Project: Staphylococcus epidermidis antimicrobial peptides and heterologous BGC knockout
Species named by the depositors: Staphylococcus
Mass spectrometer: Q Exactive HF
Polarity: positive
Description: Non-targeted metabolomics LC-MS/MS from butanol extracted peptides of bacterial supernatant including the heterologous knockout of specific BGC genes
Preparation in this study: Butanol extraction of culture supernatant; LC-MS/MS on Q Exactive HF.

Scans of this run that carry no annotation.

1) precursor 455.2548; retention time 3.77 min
large (> 30 %): [455.2554]
medium (5–30 %): [118.0060	139.0842	196.0145	219.0836	219.1079	273.0211	301.0155	325.1922	381.1859	419.2523]
small (≤ 5 %): [108.8737	179.8832	205.9102	339.9508	350.1124	369.8654	437.2444]

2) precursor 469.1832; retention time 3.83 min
large (> 30 %): [133.0650	319.1149	469.1812]
medium (5–30 %): [136.0398	150.0230	158.9766	176.9427	196.0170	203.1406	205.0297	206.0369	239.0219	241.0059	267.9492	290.9669	354.9355	426.9585]

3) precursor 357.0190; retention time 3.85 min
large (> 30 %): [151.9455	209.2019	219.1032	243.1849	303.3339	357.0182]
medium (5–30 %): [60.0531	124.0016	168.8322	284.2672]

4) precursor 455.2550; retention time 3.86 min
large (> 30 %): [455.2557]
medium (5–30 %): [273.0221	325.1929]
small (≤ 5 %): [114.8401	139.0844	251.9282	301.0168	303.3124	303.3459	381.1801	428.9226	437.2488]

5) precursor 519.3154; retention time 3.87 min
large (> 30 %): [519.3152]
medium (5–30 %): [217.7970	217.8223	364.1834]

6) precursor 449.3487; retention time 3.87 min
large (> 30 %): [74.0970	376.2592]
medium (5–30 %): [57.0706	302.1861]
small (≤ 5 %): [293.1859]

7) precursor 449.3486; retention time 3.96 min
large (> 30 %): [74.0970	376.2593]
medium (5–30 %): [57.0706	302.1862]
small (≤ 5 %): [293.1860]

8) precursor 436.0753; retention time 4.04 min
large (> 30 %): [57.0706	179.0396	180.0437	315.9952	436.0745]
medium (5–30 %): [58.0739	99.0571	162.0374	163.0406	178.0326	204.0472	205.0503	214.0506	263.0630	303.3261	303.9941	314.9927	334.0082]
small (≤ 5 %): [65.9325	88.9295]

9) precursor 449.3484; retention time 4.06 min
large (> 30 %): [74.0970	376.2592]
medium (5–30 %): [57.0706	302.1861]
small (≤ 5 %): [293.1859]

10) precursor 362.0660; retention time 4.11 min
large (> 30 %): [362.0662]
medium (5–30 %): [219.0884	248.1647	306.0738]
small (≤ 5 %): [66.9358	164.0653	244.0233	303.3354	318.0757	334.0690]

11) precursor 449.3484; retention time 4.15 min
large (> 30 %): [74.0970	376.2591]
medium (5–30 %): [57.0706	302.1860]
small (≤ 5 %): [293.1855]

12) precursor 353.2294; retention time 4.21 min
large (> 30 %): [353.2297]
medium (5–30 %): [217.8430	335.2192]
small (≤ 5 %): [143.8548	162.8955	275.3383	282.2520	285.2580	303.3412]

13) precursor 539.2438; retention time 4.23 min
large (> 30 %): [539.2465]
medium (5–30 %): [203.0698	242.1526	256.1691	284.2013	303.3220	419.1661	437.1782	455.5083	467.1491	509.1993]

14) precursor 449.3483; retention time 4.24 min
large (> 30 %): [74.0970	376.2591]
medium (5–30 %): [57.0706	302.1862]
small (≤ 5 %): [293.1858]

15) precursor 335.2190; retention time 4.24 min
large (> 30 %): [335.2191]
small (≤ 5 %): [108.0446	172.1653	187.0858	220.1174	221.2129	235.2253	248.9151	250.0845	268.0727	307.6726	317.2102]

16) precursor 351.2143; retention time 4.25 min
large (> 30 %): [216.9489	351.2176]
medium (5–30 %): [221.1144	233.1652	237.2320	303.3145	318.3342]
small (≤ 5 %): [269.1068]

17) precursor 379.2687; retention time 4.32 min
large (> 30 %): [379.2686]
medium (5–30 %): [57.0705	58.0739	217.0577	295.2091	296.1938	303.3155	305.1935]
small (≤ 5 %): [210.1324	235.8090	304.1901]

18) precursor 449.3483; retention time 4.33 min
large (> 30 %): [74.0970	376.2591]
medium (5–30 %): [57.0706	302.1861]
small (≤ 5 %): [293.1860]

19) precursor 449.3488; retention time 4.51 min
large (> 30 %): [74.0970	376.2592]
medium (5–30 %): [57.0706	302.1859]
small (≤ 5 %): [218.2226	293.1853]

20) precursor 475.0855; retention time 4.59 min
large (> 30 %): [57.0706	162.0374	178.0321	220.0789	312.9962	475.0859]
medium (5–30 %): [176.0534	181.9785	186.0373	202.0566	203.0410	203.0634	204.0473	213.0502	234.0146	277.0194	300.9964	303.3183	331.0067	355.0444	415.0647	417.2830]

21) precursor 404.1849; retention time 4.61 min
large (> 30 %): [404.1859]
medium (5–30 %): [219.0863	285.0990	298.1065	363.1250]
small (≤ 5 %): [82.0534	82.9765	227.0935	256.1332	259.8690	287.8460	313.1309	375.1448	395.8713]

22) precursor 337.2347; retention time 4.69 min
large (> 30 %): [337.2339]
medium (5–30 %): [303.3289]
small (≤ 5 %): [114.0586	203.8260	210.8040]

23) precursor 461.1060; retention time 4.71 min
large (> 30 %): [206.0632	207.0713	341.0282	461.1059]
medium (5–30 %): [57.0704	178.0325	190.0680	214.0686	219.0817	231.0961	259.0897	262.0439	329.0273	359.0380]
small (≤ 5 %): [85.0647	207.0938]

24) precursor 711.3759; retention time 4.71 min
large (> 30 %): [365.1409]
medium (5–30 %): [229.0526	245.0474	303.3271	309.1138	347.1318	383.1521]
small (≤ 5 %): [406.1690	423.2811]

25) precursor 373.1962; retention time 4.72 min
large (> 30 %): [373.1956]
medium (5–30 %): [184.9925	217.0801	219.0683	219.0922	337.1258	345.2010	355.1376	355.1844]
small (≤ 5 %): [67.0552	70.9536	111.1516	119.0856	137.1367	144.9939	166.9818	241.0544]

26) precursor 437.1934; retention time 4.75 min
large (> 30 %): [437.1906]
medium (5–30 %): [217.0955	303.1190	303.3310	401.2303	419.2386]
small (≤ 5 %): [89.9395	152.1874	252.0040	427.6768]

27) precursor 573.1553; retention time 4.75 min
large (> 30 %): [217.2753	360.1596	573.1544]
medium (5–30 %): [79.9638	84.9786	89.0606	217.2505	361.1670	419.9615]

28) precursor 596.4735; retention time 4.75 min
large (> 30 %): [74.0970]
medium (5–30 %): [57.0344	57.0706	217.1281]

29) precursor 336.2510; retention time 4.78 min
large (> 30 %): [336.2536]
medium (5–30 %): [81.0340	98.0068	219.0698]
small (≤ 5 %): [150.0594	166.0127	223.1326]

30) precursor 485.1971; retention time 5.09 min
large (> 30 %): [202.1227	365.1181	485.1954]
medium (5–30 %): [57.0704	140.1101	169.0360	188.1061	219.0829	231.1619	309.0533	323.0719	441.8398]
small (≤ 5 %): [55.0408]
